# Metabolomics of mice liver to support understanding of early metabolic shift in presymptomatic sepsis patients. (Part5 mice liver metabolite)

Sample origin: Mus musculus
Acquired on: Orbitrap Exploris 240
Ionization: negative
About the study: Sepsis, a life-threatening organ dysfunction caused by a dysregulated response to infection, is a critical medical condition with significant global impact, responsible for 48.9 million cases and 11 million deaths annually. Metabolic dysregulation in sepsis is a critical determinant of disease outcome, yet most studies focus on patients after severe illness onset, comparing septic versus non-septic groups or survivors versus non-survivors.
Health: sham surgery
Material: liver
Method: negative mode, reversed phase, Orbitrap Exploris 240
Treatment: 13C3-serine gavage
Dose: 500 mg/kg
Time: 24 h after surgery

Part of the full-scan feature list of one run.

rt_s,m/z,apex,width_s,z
395,302.151,2.5e5,3,1
395,330.204,9.5e4,3,-
395,444.196,4.5e4,3,-
396,368.036,2.5e5,3,1
396,300.193,1.6e5,3,1
396,634.333,1.3e5,3,2
396,343.096,1.1e5,3,-
396,357.164,1.0e5,3,-
396,311.159,8.6e4,3,-
396,456.081,7.4e4,3,-
396,401.071,6.5e4,3,-
396,333.068,6.5e4,3,-
396,414.186,6.3e4,3,-
396,342.088,6.0e4,3,-
396,386.099,6.0e4,3,-
396,391.043,5.3e4,3,-
396,345.097,5.3e4,3,-
396,411.084,4.2e4,3,-
397,366.146,1.2e5,3,-
397,286.177,9.1e4,3,-
397,126.881,2.7e5,9,-
397,493.315,1.3e5,3,-
397,399.273,1.1e5,3,-
397,371.266,9.9e4,3,-
399,489.124,1.3e5,3,-
399,421.209,1.1e5,2,-
399,421.137,1.0e5,3,-
399,375.131,9.4e4,3,-
399,411.108,7.5e4,3,-
399,152.978,5.5e4,67,-
399,151.884,4.9e4,68,-
399,357.214,4.0e4,3,-
399,316.188,1.5e5,3,-
399,326.209,9.3e4,3,-
399,897.453,5.8e4,3,2
399,279.084,3.9e4,3,-
400,575.266,1.4e5,3,1
400,159.066,7.3e4,3,-
400,428.201,5.4e4,4,-
400,241.119,4.9e4,3,-
400,360.214,4.3e4,3,-
400,314.209,4.0e4,5,-
401,370.033,1.1e5,5,-
401,344.183,1.0e5,3,-
401,885.487,1.0e5,3,-
401,392.183,6.7e4,5,-
401,358.198,2.3e5,3,1
401,368.036,1.7e5,5,-
401,357.164,1.7e5,3,-
401,311.159,1.2e5,3,-
401,333.068,9.8e4,3,-
401,343.096,9.5e4,3,-
401,342.088,5.4e4,3,-
401,411.086,5.1e4,3,-
401,401.071,5.0e4,3,-
401,345.096,5.0e4,3,-
401,394.199,4.9e4,3,-
401,456.081,4.8e4,3,-
401,154.974,4.5e4,40,-
401,641.314,3.8e4,4,-
402,358.181,2.7e5,3,-
402,295.112,2.7e5,3,-
402,261.124,2.2e5,3,1
402,487.109,1.3e5,3,-
402,409.091,1.0e5,3,-
402,373.115,6.6e4,3,-
402,436.111,6.0e4,3,-
402,419.121,6.0e4,3,-
402,364.188,5.4e4,5,-
403,472.173,8.1e4,3,-
403,657.846,7.2e4,3,2
403,334.123,5.0e4,3,-
403,273.146,2.2e5,3,-
404,316.167,1.6e5,3,-
404,529.213,9.7e4,3,-
404,405.251,5.9e4,3,-
404,415.220,4.4e4,3,-
405,259.130,1.6e5,3,-
405,121.029,1.3e5,3,-
405,601.225,1.1e5,3,-
405,371.230,7.1e4,3,-
405,350.172,6.4e4,3,-
405,357.128,1.3e5,3,-
405,879.447,1.2e5,2,1
405,452.238,1.1e5,3,-
405,718.363,9.5e4,3,2
405,374.222,9.0e4,3,-
405,146.961,8.5e4,104,-
405,207.012,8.1e4,3,-
405,401.241,7.9e4,3,-
405,334.177,6.4e4,2,-
405,384.251,4.6e4,3,-
405,492.197,3.9e4,5,-
406,391.149,1.4e5,3,-
406,555.319,1.2e5,3,-
406,377.081,8.3e4,3,-
406,367.052,5.5e4,3,-
406,372.214,4.9e4,3,-
407,412.050,2.6e5,3,-
407,690.800,8.6e4,3,2
407,822.485,8.4e4,3,2
407,472.243,7.3e4,3,-
407,360.193,4.9e4,4,-
407,307.130,4.6e4,3,-
407,404.017,4.3e4,3,-
407,253.919,1.2e5,46,-
407,159.066,7.6e4,4,-
407,115.076,6.3e4,3,-
407,321.095,4.6e4,2,-
407,485.299,4.0e4,3,-
408,513.255,2.0e5,3,1
408,192.993,1.5e5,91,-
408,435.238,7.3e4,3,-
408,547.206,5.6e4,3,-
408,462.257,5.5e4,3,-
408,445.267,4.0e4,2,-
408,179.035,3.7e4,3,-
409,442.217,2.8e5,3,-
409,364.201,7.3e4,3,-
409,845.453,1.4e5,3,2
409,316.167,1.1e5,6,-
409,92.920,9.2e4,101,-
409,271.929,6.0e4,45,-
409,503.252,5.6e4,3,-
409,392.219,5.3e4,3,-
409,271.064,4.9e4,4,-
410,726.318,1.7e5,3,2
410,314.209,1.3e5,3,-
410,439.235,8.3e4,3,-
411,555.319,1.8e5,3,1
411,391.149,1.4e5,4,1
411,629.803,1.1e5,3,2
411,414.186,1.1e5,3,-
411,402.021,9.6e4,3,1
411,345.143,8.1e4,4,-
411,236.979,8.0e4,5,-
411,377.081,7.9e4,4,-
411,377.041,6.6e4,3,-
411,331.036,6.6e4,3,-
411,499.239,5.8e4,3,-
411,247.119,5.4e4,3,-
411,102.934,5.2e4,17,-
411,420.083,4.8e4,3,-
411,367.052,4.5e4,3,-
411,545.227,4.1e4,3,-
411,654.236,4.1e4,2,-
411,435.056,4.0e4,3,-
411,379.081,3.7e4,3,-
411,401.241,1.3e5,3,-
411,230.140,1.0e5,3,-
411,413.131,5.2e4,6,-
411,515.234,4.7e4,3,-
412,340.224,1.1e5,3,-
412,584.292,7.1e4,5,-
412,662.289,6.9e4,3,2
413,525.255,6.9e4,3,-
413,662.374,5.7e4,3,-
413,615.315,5.2e4,4,-
413,867.408,4.5e4,3,-
413,217.108,4.4e4,3,-
413,555.265,2.8e5,3,1
413,739.845,1.3e5,3,2
413,785.388,9.7e4,3,-
413,403.199,5.9e4,3,-
413,782.860,5.4e4,4,-
414,357.128,2.4e5,3,1
414,471.207,2.1e5,3,-
414,477.249,1.7e5,3,1
414,243.135,1.6e5,3,-
414,371.230,1.2e5,5,-
414,487.278,1.2e5,3,-
414,362.208,1.1e5,3,-
414,595.220,7.9e4,3,-
414,722.344,6.2e4,3,-
414,279.112,6.0e4,3,-
414,420.210,5.4e4,3,-
414,485.223,4.1e4,4,-
415,910.414,1.3e5,4,1
415,198.114,7.5e4,3,-
415,428.201,5.3e4,9,-
415,568.261,3.6e4,3,-
415,456.063,1.3e5,3,-
415,516.286,1.3e5,3,-
415,372.214,9.1e4,6,-
415,642.333,8.2e4,3,-
415,446.034,5.4e4,3,-
416,454.218,1.5e5,5,-
416,430.160,8.7e4,3,-
416,471.114,6.5e4,2,-
416,529.250,6.0e4,4,-
416,393.097,3.8e4,3,-
416,746.347,3.7e4,3,-
416,249.023,3.7e4,3,-
417,397.246,1.7e5,4,-
417,330.204,1.7e5,5,1
417,274.166,1.1e5,3,-
417,528.287,8.9e4,3,-
417,747.353,5.4e4,3,-
417,444.197,5.3e4,5,-
417,340.188,5.0e4,3,-
